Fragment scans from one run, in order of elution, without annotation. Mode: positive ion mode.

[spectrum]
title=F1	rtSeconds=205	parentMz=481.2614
# m/z	intensidade
481.2655	10000
167.0678	3298
185.1001	3086
172.9532	2820
314.8816	2340
341.2055	2181
352.7348	2128
316.8519	2021
290.0616	1968
370.8668	1915
448.1454	1809
350.9689	1649
478.1714	1595
260.1192	1437
126.0493	266
216.9890	266

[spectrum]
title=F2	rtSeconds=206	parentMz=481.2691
# m/z	intensidade
286.9854	10000
281.9736	9761
411.8680	8330
309.9077	8092
419.6964	7144
140.9614	6667
360.7833	6667
400.1940	6428
272.0660	5951
369.4081	4761
365.7487	3572
364.9422	2381

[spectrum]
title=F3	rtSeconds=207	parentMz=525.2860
# m/z	intensidade
525.2891	10000
291.9122	3894
310.8827	3894
268.0922	3359
401.1425	3130
154.0945	3054
523.2615	3054
204.8960	2976
238.9128	2976
232.0897	2900
197.0945	2825
270.9283	2825
232.9395	2749
360.9158	2671
420.8269	2671
357.1334	2595
225.0548	2520
339.1612	2443
214.8777	2367
338.9999	2367
136.0081	2290
479.3651	2290
251.9195	2137
467.0653	2137
513.1537	2137
185.0759	1755
393.2057	1755
392.1330	1527

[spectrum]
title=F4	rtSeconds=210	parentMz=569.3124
# m/z	intensidade
569.3178	10000
202.0990	3101
332.9834	2489
496.0569	2489
119.0892	2227
247.0245	1965
223.9480	1921
140.0459	1747
177.1371	1747
360.1479	1747
285.0125	1703
115.9607	1616
432.5052	1616
471.1983	1616
271.1046	1572
351.8266	1528
417.2692	1484
205.0238	1442
95.1048	1398
358.9327	1398
564.2609	1398
482.2706	1310
363.9462	1266
281.9163	1179
331.2280	1048
522.1546	1005
339.8866	917
479.0635	829

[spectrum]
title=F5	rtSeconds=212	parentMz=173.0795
# m/z	intensidade
104.0540	10000
134.9816	9150
144.0715	8135
138.9506	7627
113.9443	7456
149.0469	7290
157.0883	5933
136.9450	4067
146.0587	1694

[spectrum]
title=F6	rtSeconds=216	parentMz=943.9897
# m/z	intensidade
943.9956	10000
366.9486	5713
129.1021	5273
132.9889	5273
133.9823	4504
107.9637	4285
662.8276	4065
466.9014	3955
241.1512	3845
631.8647	3845
428.8627	3735
688.9197	3735
785.7725	3296
492.7959	3076
666.0801	3076
855.4556	2966
897.3859	2966
624.7905	2856
336.8812	2637
620.9757	2637
713.8288	2637
573.7042	2417
601.7889	2417
857.5524	2417
598.9750	2307
435.2086	2197
674.4377	2087
864.0223	2087

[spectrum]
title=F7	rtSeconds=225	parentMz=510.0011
# m/z	intensidade
338.8746	10000
333.1360	6938
135.0624	5713
357.3357	4285
220.9440	4185
205.0038	3572
295.1509	3572
431.3428	3469
297.9339	3264
429.0312	3164
231.9406	3062
355.9488	3062
361.2592	3062
474.8256	2245
135.0046	1938

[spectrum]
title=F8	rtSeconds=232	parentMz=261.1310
# m/z	intensidade
152.0381	10000
164.9188	5000
204.9298	4666
232.0498	4666
236.9475	4666
254.0336	4556
253.0480	4443
230.0320	4333
146.0682	3999
219.0753	3777
256.8807	3777
116.9272	3667
117.9690	3667
101.9491	2888
116.0701	2666
117.9322	1333

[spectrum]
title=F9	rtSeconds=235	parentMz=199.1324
# m/z	intensidade
156.9786	10000
174.9765	4019
175.9790	4019
138.9647	3928
156.1742	3481
106.9960	3394
120.9492	2856
97.9362	2769
182.0825	2678
184.0321	2411
174.2214	1161

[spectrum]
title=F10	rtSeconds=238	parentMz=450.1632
# m/z	intensidade
450.1618	10000
353.1115	9634
277.1207	5337
334.0450	3557
236.0631	3496
278.1165	3066
354.1228	3066
335.0789	2700
354.1640	2576
399.9350	2576
228.1013	2454
266.1499	2454
434.1603	2454
147.8320	2271
147.0658	2208
131.0701	2147
219.0843	2147
301.1514	2147
180.0470	2086
337.1112	1963
355.1273	1963
417.0826	1963
435.1918	1963
229.1305	1656
274.2830	1656
407.1676	1595
356.3134	1411
405.1581	1350

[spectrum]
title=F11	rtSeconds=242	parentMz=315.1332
# m/z	intensidade
130.0682	10000
125.0214	2896
206.9064	2830
110.9727	2764
205.0640	2566
105.0369	2302
229.0403	2236
112.9903	2106
229.8633	1644
131.0748	1448
230.9539	1053
130.0900	987

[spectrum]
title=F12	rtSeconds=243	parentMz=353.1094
# m/z	intensidade
353.1049	10000
128.0732	3206
180.0371	3206
224.8997	3130
239.0817	3130
180.0578	2749
267.1509	2520
222.9189	2061
220.0724	1832
340.0557	1603
182.0583	992
159.0777	764
249.8953	382
266.7038	382

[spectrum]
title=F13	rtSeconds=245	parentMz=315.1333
# m/z	intensidade
130.0662	10000
103.0527	8818
101.0649	4910
142.0480	4546
315.1322	4182
206.9205	3728
208.9726	3728
174.0463	3545
131.0678	3455
225.9929	3455
126.1252	2637
266.0816	2637
272.9758	2546
106.1350	2181
159.0123	1909
202.0284	1727
130.1171	1364

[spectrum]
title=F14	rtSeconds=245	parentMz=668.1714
# m/z	intensidade
310.1066	10000
382.1673	4670
382.1208	2976
416.0912	2041
316.7560	1869
277.1017	1696
283.1341	1592
309.0382	1592
438.0112	1592
311.0994	1558
512.8057	1522
620.1671	1454
259.0320	1418
412.0372	1384
421.1201	1384
348.1443	1349
440.1130	1315
586.2758	1281
466.1124	1211
474.1798	1211
210.9018	1177
246.1152	1177
382.1384	1177
444.1011	1177
310.0335	1107
582.0579	1072
623.0251	1072
399.0199	1038

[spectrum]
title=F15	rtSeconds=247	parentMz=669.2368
# m/z	intensidade
310.1060	10000
311.1098	4126
383.1454	1450
311.1443	1425
480.0707	1425
382.1218	1324
270.0474	1250
524.0942	1250
164.9291	1225
343.0117	1125
283.6938	1100
587.3368	1075
339.1241	1050
371.1082	1050
417.1093	1050
613.1296	1025
264.1891	975
348.0925	950
340.1731	925
321.1565	900
379.2344	875
384.1615	875
139.8388	850
472.2145	850
246.1153	825
287.0627	800
372.0289	775
538.1477	775

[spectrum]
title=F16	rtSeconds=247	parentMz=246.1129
# m/z	intensidade
125.0215	10000
153.0709	6479
153.0241	4297
129.0751	4084
123.0355	4014
152.0605	3804
115.0532	3591
140.0297	3591
115.0028	3450
186.0573	3381
99.0444	3311
141.0655	3311
135.1159	3240
167.0783	3169
134.0746	3098
172.0072	3098
190.0201	3027
190.0615	3027
161.0570	2957
155.0534	2888
181.0100	2817
204.0479	2747
110.0417	2605
126.9494	2605
149.0081	2394
227.0388	2324
165.8816	2253
244.2085	2253

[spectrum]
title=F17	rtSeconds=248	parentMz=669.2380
# m/z	intensidade
310.1056	10000
382.1232	5991
166.0175	3096
383.2765	2742
383.1290	2437
168.0599	2284
420.0882	2234
199.0581	2183
584.5626	2183
464.0807	2133
363.9166	2081
388.0488	2081
307.2125	1929
360.1411	1929
438.9955	1929
311.1039	1879
309.0291	1726
325.9937	1675
251.0547	1625
381.1520	1573
466.1367	1573
343.0133	1523
466.0722	1523
633.9382	1523
327.1014	1472
606.1034	1472
515.2252	1371
569.0187	1371

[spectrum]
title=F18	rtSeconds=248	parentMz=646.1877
# m/z	intensidade
287.0551	10000
360.1468	8281
203.0689	3298
361.1473	3298
128.0721	2976
286.1837	2007
288.0587	2007
289.1305	2007
461.6999	2007
343.0318	1936
129.0751	1899
101.0470	1827
311.1214	1720
105.8934	1685
413.0769	1649
112.0825	1542
247.1033	1542
142.0862	1505
383.9626	1505
235.0035	1470
231.0690	1433
362.0813	1433
185.1057	1398
369.0488	1398
498.9568	1362
217.0361	1326
279.9321	1326
532.5442	1326

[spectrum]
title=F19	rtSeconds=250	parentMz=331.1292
# m/z	intensidade
217.0552	10000
130.0660	8301
146.0594	5283
147.0642	5093
128.0505	5000
202.0427	4434
159.0702	4246
265.0699	4058
285.1305	3774
269.1358	3679
329.0911	3491
126.0918	3301
157.0210	3208
201.0777	3113
329.2211	2925
234.9545	2546

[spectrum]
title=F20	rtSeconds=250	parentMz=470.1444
# m/z	intensidade
299.0922	10000
470.1389	5972
310.0771	4780
300.0988	4026
311.0927	3921
266.0601	3350
284.0654	3350
267.0672	3247
295.0647	2598
130.0846	2520
378.1371	2494
312.1031	2441
269.0475	2260
285.0717	2234
282.0470	2208
144.0666	2181
325.1077	2181
406.1214	2052
298.0769	2026
255.0693	1974
172.0639	1896
114.0654	1818
397.1855	1766
138.0254	1428
273.1174	1428
136.0451	1403
149.8473	1403
247.0123	1403

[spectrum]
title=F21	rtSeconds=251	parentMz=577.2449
# m/z	intensidade
413.1989	10000
477.1908	6167
430.9425	3533
214.0438	3293
398.1897	2993
247.3033	2754
331.1740	2754
330.1545	2695
477.0014	2695
386.1423	2634
514.1139	2634
407.0914	2576
188.0688	2455
247.9989	2455
416.1457	2395
508.0936	2395
575.3785	2395
136.0776	2335
287.1876	2335
414.1930	2335
477.4405	2335
479.1729	2275
328.1404	2216
515.1116	2156
124.0020	2096
353.1012	2036
537.1095	1917
388.0797	1797

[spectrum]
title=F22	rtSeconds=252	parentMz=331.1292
# m/z	intensidade
128.0524	10000
146.0601	9863
285.1304	5820
122.0659	3972
130.0695	3904
200.0840	3835
158.0626	3767
194.8597	3630
205.0211	3630
228.0652	3562
270.1357	3220
217.0644	3081
281.9934	2808
170.0989	2739
125.0235	2603
260.1609	2603
218.0633	2534
190.8713	2329
318.9063	1986
298.0819	1918
129.8358	1713
147.1093	1165
99.0868	342

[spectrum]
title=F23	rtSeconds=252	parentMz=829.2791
# m/z	intensidade
470.1427	10000
471.1522	5298
466.0587	2512
517.1010	2512
145.0718	2374
530.0754	2374
494.1088	2146
497.5434	2146
144.0643	2101
486.1293	2101
378.1345	2009
311.0964	1963
620.5143	1963
310.0862	1873
472.1458	1873
204.9641	1781
353.1086	1781
353.1347	1781
424.1235	1781
474.1714	1781
128.0729	1735
721.2977	1735
375.0716	1689
308.8853	1598
678.0189	1598
313.0689	1553
490.1660	1553
283.0706	1506

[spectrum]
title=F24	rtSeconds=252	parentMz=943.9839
# m/z	intensidade
472.1465	10000
471.1476	7617
470.1443	6606
473.1552	4106
422.1992	3215
228.1073	2917
311.1007	2798
467.7445	2798
935.1385	2678
937.9769	2620
116.0830	2559
495.9997	2500
875.8502	2500
774.1000	2380
785.9787	2322
514.1236	2262
771.6876	2262
425.1365	2142
515.1613	2142
312.0941	2084
472.2046	2084
420.0876	2024
422.1420	1964
482.0918	1964
534.1154	1964
711.9846	1964
874.2371	1964
480.1841	1904

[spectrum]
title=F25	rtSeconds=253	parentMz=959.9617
# m/z	intensidade
492.1205	10000
493.1391	3718
514.1081	3076
469.1618	2563
515.1207	2393
731.4626	2350
472.1654	2222
746.9056	2051
544.1249	2008
128.9551	1965
496.1283	1965
325.1745	1923
503.1528	1923
495.0694	1880
834.5760	1880
957.2346	1880
563.5620	1794
474.1888	1752
712.6805	1752
375.0871	1709
422.1012	1709
422.1515	1709
530.0663	1709
559.1060	1709
567.3150	1709
484.1348	1666
724.9800	1624
766.3342	1624

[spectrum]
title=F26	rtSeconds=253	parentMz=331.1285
# m/z	intensidade
146.0553	10000
215.0145	4119
217.0652	4033
217.9546	3782
285.1338	3362
130.0582	3276
116.0015	2942
218.0516	2942
188.8721	2856
329.1849	2688
308.0848	2354
272.9037	420

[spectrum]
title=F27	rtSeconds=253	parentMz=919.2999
# m/z	intensidade
450.1647	10000
790.0319	6069
677.9705	5806
434.1628	4910
789.9865	4822
451.1765	4688
452.1610	3528
453.9498	3347
353.1146	2903
721.1001	2722
545.9602	2678
291.9527	2634
451.1317	2455
514.1003	2277
470.1581	2009
827.4961	2009
135.9801	1920
347.1134	1920
897.4214	1920
435.1670	1875
470.1193	1875
791.4789	1875
791.9773	1830
249.8890	1786
183.9564	1741
482.9707	1741
565.9609	1741
655.9740	1741

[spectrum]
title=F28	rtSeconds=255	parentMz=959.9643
# m/z	intensidade
492.1311	10000
493.1235	3730
470.1322	2133
514.1141	1752
318.1678	1573
514.2090	1421
594.0750	1371
188.2354	1345
156.0449	1320
379.0949	1270
371.0548	1244
397.0708	1218
526.0877	1142
472.1241	1091
494.1203	1091
542.1076	1041
343.1238	1015
491.9659	1015
825.9973	1015
920.0281	1015
466.1607	990
467.0952	990
516.1379	990
465.1143	964
471.1291	964
495.4905	964
488.1416	939
158.9623	914

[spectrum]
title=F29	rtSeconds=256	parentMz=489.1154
# m/z	intensidade
299.0947	10000
298.0888	4771
470.1547	4771
440.1091	3757
124.0081	3452
350.1192	2690
296.0888	2539
116.0744	2437
283.0807	2385
311.0473	2385
437.0887	2385
471.1403	2385
265.0730	2335
300.0995	2335
399.1115	2335
163.0355	2284
237.0537	2284
310.0687	2284
422.0807	2284
392.0458	2234
188.0196	2183
255.0595	2183
337.0930	2183
338.9871	2183
396.0439	2183
397.0665	2183
447.1558	2183
470.0847	2183

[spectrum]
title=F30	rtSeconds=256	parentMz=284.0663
# m/z	intensidade
169.0596	10000
243.1022	10000
257.0340	9819
266.0540	9644
139.0585	9287
210.0662	9287
168.0209	8931
111.9813	8750
205.0382	8569
236.0356	8394
96.9989	8213
137.0238	8213
145.0981	8213
237.0608	8213
136.0218	7856
213.0578	7681
132.9269	7500
267.0688	7500
133.0164	7319
187.0330	7319
269.0410	7319
185.0648	6963
142.0314	6787
251.0323	6787
142.0125	6606
192.9640	6606
228.0713	6606
124.0108	6250

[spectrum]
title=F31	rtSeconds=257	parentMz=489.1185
# m/z	intensidade
299.0941	10000
290.0339	3474
123.0461	3333
332.0613	3262
266.0618	3191
487.3536	3191
315.0788	3120
237.0589	3049
349.1027	3049
170.0779	2979
240.0887	2908
390.0645	2908
419.9687	2908
440.1023	2908
295.0550	2837
297.9749	2766
144.0608	2695
300.0874	2695
454.1643	2695
358.0318	2625
423.0905	2625
437.9607	2625
267.0594	2554
332.3987	2554
355.0479	2554
407.0705	2554
428.1450	2554
434.1040	2554

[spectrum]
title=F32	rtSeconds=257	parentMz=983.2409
# m/z	intensidade
514.1135	10000
470.1456	3875
441.0566	3247
491.7484	2722
492.1261	2671
226.9511	2566
368.0390	2512
459.1234	2408
510.1089	2303
763.6520	2303
319.0515	2251
868.5838	2251
231.0381	2146
774.0157	2095
828.6228	2095
652.0536	1990
758.7979	1990
663.1286	1885
663.5284	1885
682.0764	1832
515.1237	1780
534.2802	1780
893.0668	1780
426.0925	1727
578.2693	1727
761.9425	1727
769.1563	1727
516.1108	1675

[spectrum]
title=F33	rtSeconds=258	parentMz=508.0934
# m/z	intensidade
342.1567	10000
462.8667	7788
200.9602	6528
439.4614	5366
311.9495	5264
220.9261	4736
311.0854	4736
260.8865	4421
203.0166	4211
325.9604	4211
251.0508	4106
331.0068	3894
351.2256	3579
326.9349	3474
440.1083	3474
466.2169	3474
211.0258	3157
258.1675	3157
470.1745	3157
393.0625	2632
393.1730	2421
438.0981	2211
376.4290	1473
392.9244	1263
331.3472	526

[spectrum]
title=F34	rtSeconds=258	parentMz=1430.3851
# m/z	intensidade
492.1289	10000
952.6613	6729
957.2063	4766
502.1613	4299
450.1186	4111
203.1074	4019
514.0317	4019
493.1484	3926
514.1279	3926
458.1473	3738
134.0834	3457
1166.1066	3457
999.2083	3364
727.8378	3179
559.9429	3083
654.0626	2991
939.9940	2991
958.6724	2898
1308.0227	2898
494.1456	2803
514.0988	2803
1171.1617	2803
493.1155	2524
1102.8385	2524
516.1004	2430
1225.8307	2430
1267.7552	2336
944.2702	2242

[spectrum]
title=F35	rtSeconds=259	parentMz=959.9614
# m/z	intensidade
492.1253	10000
667.5131	5137
514.1218	4771
386.9940	4678
463.9981	4495
815.0215	4495
942.9931	4404
458.1556	4036
510.1279	4036
514.0906	3762
757.9927	3762
181.0470	3669
460.1990	3669
493.1411	3669
514.1010	3669
581.0826	3669
288.9133	3579
628.4365	3579
848.2689	3579
898.5238	3579
515.1155	3394
530.8633	3394
410.9712	3303
745.9694	3303
750.0356	3303
399.1827	3210
466.7889	3210
627.4441	3210

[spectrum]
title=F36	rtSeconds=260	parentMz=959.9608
# m/z	intensidade
492.1291	10000
280.1916	6196
712.2927	5327
128.9596	5000
639.0742	5000
470.1385	4673
384.0869	4565
559.0778	4565
130.9950	4238
493.1275	4238
458.9408	4131
584.1289	4131
757.0678	4131
806.3524	4131
720.9879	4021
590.9697	3914
768.6113	3914
460.0159	3804
454.1397	3696
667.9356	3586
945.9178	3586
488.1759	3369
514.1229	3369
572.8177	3262
706.1074	3262
942.3036	3152
467.8177	2935
468.9851	2935

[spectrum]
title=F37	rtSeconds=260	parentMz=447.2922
# m/z	intensidade
447.2918	10000
237.0519	2932
116.0659	2815
100.0769	2700
304.0667	2585
282.0904	2413
439.8503	2184
208.1535	2069
324.9736	2012
405.4547	2012
191.1546	1954
102.9726	1840
355.1048	1840
445.3186	1781
125.0258	1552
340.7167	1207
152.8442	1149
299.0319	977
278.9935	862
230.2315	690
138.1295	287

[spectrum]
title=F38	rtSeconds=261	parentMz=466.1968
# m/z	intensidade
299.0932	10000
311.0947	2146
128.0719	1818
148.0564	1743
298.0862	1729
144.0686	1610
116.0704	1342
283.0613	1267
339.0965	1222
266.0573	1147
265.0536	1073
241.0461	1058
282.0804	1028
255.0635	999
310.0880	939
130.0491	894
110.0625	864
266.0136	864
253.0451	850
466.1940	850
263.9240	834
325.1135	834
357.0866	805
175.0745	775
278.1100	775
137.0218	745
172.0655	745
209.1022	745

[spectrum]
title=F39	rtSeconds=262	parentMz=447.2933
# m/z	intensidade
447.2917	10000
268.0753	2164
130.0921	1978
419.1700	1940
186.0244	1903
334.8564	1754
124.0395	1642
364.0943	1604
330.1096	1567
273.1829	1530
333.0924	1530
371.2267	1455
312.0798	1418
229.1032	1381
297.1581	1381
272.9461	1306
445.2635	1306
177.9858	1268
307.1804	1231
125.0212	1194
416.1113	1082
318.0181	1045
371.1654	560

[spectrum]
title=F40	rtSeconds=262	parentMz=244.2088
# m/z	intensidade
244.2065	10000
158.1084	5044
137.9505	4453
158.0943	4453
186.1329	4370
150.9333	3865
218.8898	3696
158.1005	3193
172.1112	2942
173.1206	2773
154.0151	2605
159.8516	1848
196.0281	1512

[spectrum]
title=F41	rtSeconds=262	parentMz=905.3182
# m/z	intensidade
436.1895	10000
437.1848	2537
240.2863	2488
329.6722	2440
876.3856	2296
489.1967	2106
634.1423	1914
466.2044	1866
667.0145	1866
535.7813	1818
382.1815	1770
521.2726	1770
690.1992	1770
739.0549	1770
321.1242	1722
689.1591	1722
472.0973	1675
301.0683	1627
457.7941	1627
458.1689	1627
394.8286	1578
379.1372	1483
543.1359	1483
635.0247	1436
107.9677	1388
657.0085	1339
772.0243	1339
893.9360	1339

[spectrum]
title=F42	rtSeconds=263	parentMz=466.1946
# m/z	intensidade
299.0943	10000
434.1664	9341
278.1265	8018
338.1077	6040
464.1762	5659
337.1174	5566
283.0657	5376
455.1284	4905
105.9731	4812
144.0682	4812
218.0515	4622
102.0557	4341
337.1230	4341
238.0553	4246
284.0686	4246
206.9006	4150
135.0487	3962
342.0220	3962
251.0134	3867
243.0928	3679
368.8801	3679
420.1611	3679
308.2350	3584
344.9989	3584
378.0919	3491
137.0614	3396
313.0653	3396
464.2516	3396

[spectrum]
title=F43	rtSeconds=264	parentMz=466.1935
# m/z	intensidade
277.1151	10000
434.1743	7017
435.1714	4224
278.1185	3682
337.1166	2869
282.0905	2170
311.1107	2131
330.1535	2054
342.0591	1860
201.0340	1744
269.0738	1744
321.0462	1744
205.0925	1666
406.1685	1550
264.0890	1511
436.1723	1511
378.1309	1434
375.1181	1356
435.2087	1356
290.1566	1318
391.2661	1318
464.1752	1240
265.0440	1202
324.9522	1202
428.3643	1202
426.7017	1163
249.1126	1085
410.1693	1085

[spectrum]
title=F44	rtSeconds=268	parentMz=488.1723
# m/z	intensidade
299.0992	10000
488.1779	5269
345.3983	4375
457.1603	4106
296.1471	3928
299.0414	3928
366.4340	3928
130.0627	3840
474.1613	3750
312.9844	3572
230.0654	3215
412.1661	3125
155.0717	3035
402.8219	3035
244.8867	2678
337.1077	2678
342.8655	2590
453.6860	2500
124.9145	2411
299.8370	1786
219.9395	1517
305.7661	1517

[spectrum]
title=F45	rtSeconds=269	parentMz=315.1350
# m/z	intensidade
130.0645	10000
117.0909	4683
194.9236	3967
131.0656	3650
198.0006	3572
187.0793	3491
202.0794	3413
134.9287	3333
232.0864	3096
300.8851	2856
308.9868	2222
187.1446	2063
238.9648	1984
117.0607	1587
131.9603	1349
152.0235	397

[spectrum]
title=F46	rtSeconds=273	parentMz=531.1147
# m/z	intensidade
162.0553	10000
239.0495	5640
241.0404	4395
110.0599	3296
240.0542	3003
163.0611	2820
162.0256	2161
190.0496	2087
360.1746	2087
221.0407	1978
251.0521	1978
238.0825	1831
402.3785	1794
152.9968	1721
166.0491	1685
175.1877	1648
172.0395	1611
203.0992	1611
208.0628	1611
291.9730	1611
203.0765	1575
276.1749	1575
211.1013	1538
219.0430	1538
261.0797	1538
144.0404	1501
218.0478	1501
297.0759	1501

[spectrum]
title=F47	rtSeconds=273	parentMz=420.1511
# m/z	intensidade
420.1517	10000
335.0998	3152
235.1252	2808
294.8708	2808
332.9328	2661
266.9149	2316
393.3038	2316
195.0570	2069
160.9330	2020
301.0063	1970
406.0719	1921
343.3372	1774
372.3437	1774
255.8769	1724
242.9656	1576
289.0489	1379
307.1137	1331
336.1070	1281
314.8991	1182
335.9210	1035
285.9711	887
339.2047	739
395.1927	542

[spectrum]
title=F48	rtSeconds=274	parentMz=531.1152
# m/z	intensidade
162.0559	10000
239.0486	7192
322.0919	3281
190.0505	2023
296.0683	1865
110.0591	1820
164.0359	1595
241.0459	1528
106.0696	1416
120.0434	1371
175.0457	1304
325.1052	1281
243.0683	1259
434.1715	1259
251.0481	1236
323.0925	1236
298.0788	1169
297.0694	1124
140.0697	1101
172.0315	1101
136.0359	1078
166.0503	1056
269.1229	1034
234.0342	1011
251.1115	1011
467.0910	1011
192.0667	989
240.0477	989

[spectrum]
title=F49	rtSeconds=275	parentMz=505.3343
# m/z	intensidade
505.3367	10000
162.0576	6987
166.0554	2249
168.0469	2249
186.9543	2249
221.0450	2208
183.0211	2129
322.0881	2129
130.0742	2089
190.0506	2048
345.0473	2048
235.0096	2008
253.0485	2008
265.0697	2008
239.0546	1968
219.0787	1927
242.0430	1927
110.0645	1887
119.9642	1887
355.8181	1847
106.0675	1807
108.0506	1807
134.0653	1807
324.0829	1807
503.4034	1727
296.0618	1687
301.9674	1687
252.0490	1647

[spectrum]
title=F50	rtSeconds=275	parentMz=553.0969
# m/z	intensidade
338.1418	10000
339.1334	6450
225.0876	5327
225.2399	5142
339.1685	4861
171.8192	4485
247.9487	4485
230.0626	4392
326.8926	4392
302.9851	4207
379.0914	4019
318.0560	3831
328.9469	3738
420.9615	3738
465.9518	3738
115.9609	3645
258.0357	3552
317.0399	3552
411.1536	3552
507.0986	3552
414.9929	3457
486.9288	3457
553.1026	3364
239.0696	3271
229.0616	3083
403.1619	3083
534.3644	3083
240.0246	2991

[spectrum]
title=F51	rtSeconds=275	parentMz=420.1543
# m/z	intensidade
420.1502	10000
335.1026	7686
207.0296	5581
337.1884	5366
338.1310	5264
260.9354	5054
237.9416	4631
301.1518	4631
261.1573	4526
146.9188	4421
107.9410	4316
239.0481	4316
310.7458	4316
107.0496	3999
390.0822	3789
343.0538	3579
359.0729	3369
295.2057	3264
298.8593	2737
338.2600	2737
336.1257	2632
349.8478	2632
335.3890	1263
339.1428	1158

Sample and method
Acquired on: maXis
Preparation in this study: Compounds diluted from 10 mM DMSO stock to 10 µM in methanol; Kinetex C18 column, 7 min water-acetonitrile gradient with 0.1% formic acid; maXis qTOF, positive ESI, data-dependent MS/MS.
Sample: method: Bruker maXis qTOF, positive ESI, C18 reversed phase LC-MS/MS; material: natural product library compound MLS001141329; run type: standard
Project: NIH Natural Products Library
